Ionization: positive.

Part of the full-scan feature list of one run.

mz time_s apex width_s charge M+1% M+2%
101.073 837 3.9e1 9 - - -
141.984 837 3.4e1 5 - - -
746.572 839 3.0e1 18 - - -
482.410 840 4.5e1 18 - - -
438.386 840 3.1e1 6 - - -
526.441 842 5.2e1 8 - - -
484.390 843 2.9e1 28 - - -
140.997 844 5.8e1 21 - - -
139.991 846 6.0e1 85 - - -
482.402 846 3.3e1 7 - - -
141.985 849 3.3e1 11 - - -
184.990 850 5.9e1 42 - - -
182.962 851 3.6e1 9 - - -
526.434 853 6.3e1 12 - - -
141.990 853 2.9e1 7 - - -
482.410 856 4.8e1 12 - - -
243.889 856 3.5e1 12 - - -
658.516 864 2.8e1 24 - - -
570.457 869 3.5e1 9 - - -
182.967 870 3.4e1 11 - - -
256.267 873 2.8e2 5 - - -
243.891 874 3.6e1 7 - - -
440.369 874 2.9e1 13 - - -
637.310 876 2.1e2 5 - - -
184.986 881 4.5e1 19 - - -
270.282 885 1.5e2 6 - - -
282.282 888 1.7e2 7 - - -
283.279 888 4.8e1 6 - - -
139.995 888 2.8e1 8 - - -
144.987 900 3.4e1 8 - - -
570.463 901 3.5e1 16 - - -
484.392 901 3.2e1 44 - - -
308.298 902 1.0e2 5 - - -
138.979 903 3.4e1 19 - - -
182.963 909 3.7e1 44 - - -
245.879 910 3.0e1 5 - - -
139.991 911 4.6e1 27 - - -
184.987 911 3.6e1 12 - - -
146.985 911 3.2e1 22 - - -
526.437 914 3.2e1 12 - - -
101.510 917 3.4e1 40 - - -
484.394 919 3.8e1 15 - - -
334.313 920 3.5e1 7 - - -
102.130 920 3.1e1 27 - - -
570.459 920 3.1e1 10 - - -
138.982 921 3.6e1 40 - - -
271.275 924 5.8e2 5 1 25 -
658.514 924 3.3e1 9 - - -
140.996 930 3.2e1 17 - - -
440.359 933 4.6e1 31 - - -
528.417 935 3.9e1 49 - - -
614.491 935 3.6e1 12 - - -
245.883 936 3.0e1 33 - - -
384.347 937 6.0e1 13 - - -
338.343 938 1.4e2 10 1 23 -
484.389 938 6.1e1 49 - - -
570.463 939 3.9e1 29 - - -
526.440 939 3.7e1 14 1 43 -
335.276 941 3.4e1 11 - - -
570.469 941 3.2e1 14 - - -
408.933 944 1.6e2 6 1 21 51
406.933 944 1.2e2 5 - - -
468.390 944 2.9e1 14 - - -
440.361 946 5.3e1 41 - - -
284.297 954 4.4e2 4 - - -
293.288 958 5.3e1 7 - - -
396.331 958 3.0e1 9 - - -
311.317 959 5.5e2 5 1 15 -
200.167 959 9.1e1 4 - - -
102.093 959 3.8e1 17 - - -
396.336 959 3.5e1 20 - - -
106.910 962 4.1e1 24 - - -
528.414 962 3.0e1 7 - - -
336.328 967 2.7e2 4 - - -
629.193 973 6.0e1 8 - - -
630.201 973 5.8e1 4 - - -
656.236 973 3.0e1 4 - - -
335.280 978 2.9e1 20 - - -
106.909 979 5.1e1 40 - - -
440.365 980 4.4e1 14 - - -
108.909 983 4.2e1 70 - - -
924.276 986 9.1e1 10 1 74 60
101.072 988 1.7e2 98 - - -
144.984 988 1.7e2 102 - - -
925.274 989 5.9e1 11 - - -
105.957 990 5.2e1 35 - - -
927.286 990 3.4e1 5 - - -
610.189 991 6.7e2 11 - - -
611.190 991 4.3e2 10 - - -
612.189 991 3.0e2 11 1 46 19
147.935 991 1.2e2 84 - - -
149.934 991 1.2e2 125 - - -
639.228 992 5.9e1 6 - - -
640.220 992 3.9e1 11 - - -
638.222 993 7.0e1 12 - - -
392.290 998 9.1e1 7 - - -
149.025 998 5.2e1 6 - - -
440.360 998 3.0e1 5 - - -
146.983 1000 8.9e1 100 - - -
105.957 1001 4.6e1 72 - - -
852.261 1006 3.8e1 7 - - -
536.169 1010 2.3e2 4 1 50 40
338.343 1018 4.8e2 4 1 25 -
228.198 1018 6.9e1 6 - - -
103.959 1024 9.5e1 107 - - -
440.364 1028 3.3e1 13 - - -
234.965 1034 3.4e1 35 - - -
108.907 1037 3.2e1 46 - - -
236.965 1049 4.0e1 9 - - -
102.129 1056 1.4e2 8 1 10 -
102.093 1057 5.1e1 15 - - -
217.109 1060 5.8e1 9 - - -
236.963 1060 5.3e1 10 - - -
401.288 1061 4.5e1 12 - - -
357.266 1061 4.2e1 10 - - -
445.323 1061 3.8e1 7 - - -
217.105 1062 5.2e1 8 - - -
401.296 1062 4.6e1 8 - - -
158.968 1062 3.1e1 7 - - -
226.953 1063 6.9e1 4 - - -
100.510 1069 8.1e2 9 - - -
111.018 1069 6.9e2 10 - - -
139.990 1069 4.9e2 4 - - -
112.018 1069 3.8e2 6 - - -
115.968 1069 3.3e2 20 - - -
117.964 1069 1.8e2 5 - - -
101.511 1069 1.6e2 6 - - -
101.014 1069 1.4e2 9 - - -
111.524 1069 1.2e2 8 - - -
112.522 1069 8.6e1 6 - - -
113.019 1069 7.0e1 5 - - -
156.996 1069 5.9e1 5 - - -
102.511 1069 5.6e1 3 - - -
367.801 1069 5.4e1 4 - - -
376.812 1069 3.9e1 6 - - -
100.015 1070 1.4e2 12 - - -
223.992 1070 8.3e1 6 - - -
421.805 1070 3.6e1 4 - - -
137.968 1071 2.4e2 10 - - -
154.971 1071 2.4e2 11 - - -
178.996 1071 1.1e2 8 - - -
153.964 1071 8.6e1 9 - - -
165.989 1071 5.9e1 6 - - -
158.008 1071 5.5e1 11 - - -
183.967 1071 4.1e1 7 - - -
185.990 1071 3.2e1 17 - - -
126.971 1072 8.7e1 11 - - -
124.961 1072 6.5e1 10 - - -
271.888 1072 5.2e1 8 - - -
225.887 1073 3.3e1 5 - - -
258.883 1074 8.6e1 8 - - -
110.020 1075 4.8e1 12 - - -
142.998 1075 4.4e1 10 - - -
248.870 1075 3.8e1 7 - - -
141.961 1076 4.7e2 20 - - -
113.965 1076 3.8e2 21 - - -
246.870 1076 5.0e1 8 - - -
149.957 1076 3.9e1 4 - - -
158.962 1077 5.3e2 23 - - -
186.961 1077 2.8e2 30 - - -
114.972 1077 1.0e2 26 - - -
112.961 1077 8.9e1 17 - - -
159.970 1077 8.2e1 17 - - -
117.938 1077 7.8e1 23 - - -
275.889 1078 4.3e1 4 - - -
272.874 1078 4.2e1 10 - - -
297.873 1078 3.6e1 16 - - -
128.954 1079 1.7e2 23 1 9 -
302.858 1079 1.3e2 19 - - -
145.933 1079 1.1e2 30 - - -
306.867 1079 8.7e1 12 - - -
156.971 1079 6.0e1 21 - - -
438.762 1079 5.7e1 10 - - -
304.859 1080 1.6e2 13 - - -
130.970 1080 1.0e2 21 - - -
447.771 1080 7.8e1 13 - - -
291.831 1080 6.3e1 15 - - -
246.866 1080 6.2e1 10 - - -
111.977 1080 5.7e1 13 - - -
255.858 1080 5.4e1 15 - - -
440.765 1080 5.1e1 6 - - -
326.855 1080 4.9e1 16 - - -
446.769 1080 4.9e1 8 - - -
478.694 1080 4.6e1 5 - - -
288.830 1080 3.8e1 11 - - -
185.926 1080 3.6e1 10 - - -
294.879 1080 3.3e1 6 - - -
512.679 1080 3.2e1 6 - - -
518.684 1080 3.1e1 7 - - -
298.859 1081 1.2e2 18 - - -
300.863 1081 1.1e2 16 - - -
257.853 1081 8.7e1 20 - - -
439.768 1081 6.0e1 23 - - -
289.830 1081 5.7e1 6 - - -
291.824 1081 5.1e1 13 - - -
402.752 1081 4.7e1 20 - - -
334.856 1081 4.7e1 8 - - -
259.854 1082 9.0e1 8 - - -
443.768 1082 7.8e1 5 - - -
441.769 1082 6.7e1 16 - - -
